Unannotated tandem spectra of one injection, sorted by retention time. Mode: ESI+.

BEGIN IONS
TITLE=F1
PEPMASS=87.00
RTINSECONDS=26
77.9995 100
85.0073 36
END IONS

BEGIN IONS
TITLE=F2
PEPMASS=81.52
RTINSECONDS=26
75.9344 6
79.0185 100
79.0548 59
END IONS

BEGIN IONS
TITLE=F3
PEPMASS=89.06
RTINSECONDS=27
77.9994 24
87.0046 100
END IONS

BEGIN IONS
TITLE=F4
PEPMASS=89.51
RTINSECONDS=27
75.4967 6
77.9994 24
87.0046 100
END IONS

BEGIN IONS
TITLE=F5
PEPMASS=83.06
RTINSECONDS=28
80.0350 100
83.0610 46
END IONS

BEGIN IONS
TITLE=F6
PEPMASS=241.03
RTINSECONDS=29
84.9602 43
102.9705 5
120.0116 71
122.0272 44
151.9835 100
153.9992 7
162.9736 63
177.9990 5
180.9841 65
195.0257 7
198.9947 4
241.0310 14
END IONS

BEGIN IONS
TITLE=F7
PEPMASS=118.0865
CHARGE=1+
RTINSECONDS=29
76.9989 4
77.0236 1
79.0218 1
86.0041 14
95.0093 6
107.0003 2
116.0054 4
118.0865 100
END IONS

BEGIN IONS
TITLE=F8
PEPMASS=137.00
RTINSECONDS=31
76.9988 14
79.0218 3
86.0041 28
91.0547 8
95.0093 5
97.9948 5
107.0003 44
108.9952 4
116.0055 100
119.0493 7
125.0106 5
END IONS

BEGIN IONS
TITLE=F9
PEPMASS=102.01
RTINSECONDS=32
84.0450 100
85.0290 4
85.0654 10
102.0071 10
END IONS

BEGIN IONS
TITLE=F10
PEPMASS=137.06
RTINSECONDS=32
76.9988 13
79.0218 4
86.0041 24
91.0547 6
95.0093 5
97.9948 4
107.0003 42
108.9950 4
116.0055 100
119.0493 5
125.0106 6
137.0596 8
END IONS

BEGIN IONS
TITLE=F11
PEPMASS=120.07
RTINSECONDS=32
79.0218 21
84.0449 20
102.0554 100
END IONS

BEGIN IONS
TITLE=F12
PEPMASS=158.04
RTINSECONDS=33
79.0218 100
80.0211 23
80.0252 65
116.0056 4
END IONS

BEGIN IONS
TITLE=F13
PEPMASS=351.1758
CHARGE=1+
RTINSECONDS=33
94.0655 3
98.0604 21
100.0761 15
112.0760 3
116.0708 12
122.0603 6
135.0917 7
140.0705 11
153.1022 12
158.0811 5
171.1127 3
189.1234 14
207.1338 21
302.1235 3
315.1547 21
333.1653 85
351.1759 100
END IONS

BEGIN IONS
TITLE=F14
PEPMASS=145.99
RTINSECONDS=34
79.0219 5
87.0446 100
107.0004 5
116.0055 14
124.9892 3
END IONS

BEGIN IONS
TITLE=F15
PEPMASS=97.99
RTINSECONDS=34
76.9989 48
79.0218 8
86.0041 100
95.0093 22
END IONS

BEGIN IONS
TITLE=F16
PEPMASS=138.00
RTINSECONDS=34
76.9989 19
77.9967 5
79.0218 5
86.0041 35
87.0020 14
95.0093 7
97.9948 3
98.9922 3
99.0115 3
99.9899 8
107.0003 24
107.9980 37
108.0168 30
108.9951 26
116.0055 63
117.0033 100
118.0002 5
125.0106 5
126.0086 8
END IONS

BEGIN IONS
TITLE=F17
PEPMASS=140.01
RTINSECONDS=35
78.9953 8
79.0218 100
79.9931 5
88.0005 26
88.9985 8
97.0064 7
100.9892 4
101.9858 3
108.9967 19
109.0102 17
109.9944 27
110.0082 30
110.9908 9
118.0019 31
118.0164 5
118.9997 50
119.0142 9
124.9868 5
131.9947 19
132.0039 4
133.0001 21
140.0103 57
END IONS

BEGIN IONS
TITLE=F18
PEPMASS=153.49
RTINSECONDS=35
78.0140 4
79.0218 100
91.0547 6
101.0137 5
107.0003 8
109.0111 13
114.9863 4
116.0055 15
119.0494 6
123.0084 25
123.9917 4
134.9197 4
137.0597 84
150.9510 57
END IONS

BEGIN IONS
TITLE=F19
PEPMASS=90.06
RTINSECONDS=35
76.9989 56
77.9887 7
79.0218 6
86.0041 100
END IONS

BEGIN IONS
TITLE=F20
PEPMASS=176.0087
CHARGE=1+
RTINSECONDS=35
97.9948 4
107.0003 37
116.0055 100
125.0107 9
137.0016 5
146.0069 12
END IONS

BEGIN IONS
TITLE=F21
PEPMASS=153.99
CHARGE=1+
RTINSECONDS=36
79.0218 42
91.0547 9
119.0494 7
137.0598 100
150.9511 24
END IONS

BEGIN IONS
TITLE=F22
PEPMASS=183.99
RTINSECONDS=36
79.0218 17
107.0495 4
114.9865 21
123.9916 16
135.0441 6
144.9879 23
150.9511 12
166.0863 100
168.9616 10
END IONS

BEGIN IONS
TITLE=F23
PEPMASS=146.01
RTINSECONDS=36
78.0140 7
79.0218 13
87.0446 100
107.0002 12
115.9843 8
116.0055 50
123.9915 9
124.9896 14
125.0106 5
134.9196 7
END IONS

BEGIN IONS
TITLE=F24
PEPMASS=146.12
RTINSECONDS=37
78.0141 7
79.0218 15
81.0176 6
86.0041 4
87.0446 100
107.0004 17
114.9865 5
115.9840 8
116.0055 57
123.9915 6
124.9897 10
125.0109 4
134.9197 5
136.9159 3
146.1176 18
END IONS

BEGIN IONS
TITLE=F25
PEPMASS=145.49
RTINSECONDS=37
78.0140 5
79.0218 100
80.0252 4
81.0175 4
87.0446 28
90.9482 5
105.9810 6
107.0003 13
114.9864 77
115.9840 7
116.0055 33
116.9094 10
123.9916 87
124.9897 9
134.9198 58
END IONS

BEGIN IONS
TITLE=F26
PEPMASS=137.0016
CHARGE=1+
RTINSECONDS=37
76.9988 13
79.0218 4
86.0041 24
95.0093 6
97.9949 4
107.0003 41
108.9951 4
116.0055 100
125.0106 7
END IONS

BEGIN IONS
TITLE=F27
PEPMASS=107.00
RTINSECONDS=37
76.9989 43
79.0220 9
86.0041 100
95.0092 23
END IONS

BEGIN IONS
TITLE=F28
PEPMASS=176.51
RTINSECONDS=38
76.9987 3
86.0041 4
97.9949 9
107.0003 73
107.9979 8
116.0055 100
117.0031 10
137.0016 10
146.0068 9
END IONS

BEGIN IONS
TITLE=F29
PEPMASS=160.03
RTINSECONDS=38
79.0218 93
80.0211 22
80.0252 69
81.0176 100
82.0209 70
114.9864 18
123.9917 16
144.9878 19
150.9511 14
END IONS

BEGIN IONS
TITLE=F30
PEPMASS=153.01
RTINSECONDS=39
78.0140 4
79.0218 100
101.0138 12
107.0003 4
109.0112 26
110.0193 4
114.9863 3
116.0055 11
118.0163 8
123.0085 52
123.9914 3
132.0138 5
134.9197 3
141.0158 4
150.9511 56
END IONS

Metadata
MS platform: Q Exactive
Run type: standard
Dose: 1 uM
Material: mixture of 137 standard compounds
Method: Q Exactive
Project: 137 Standarts QE No Background
Accession: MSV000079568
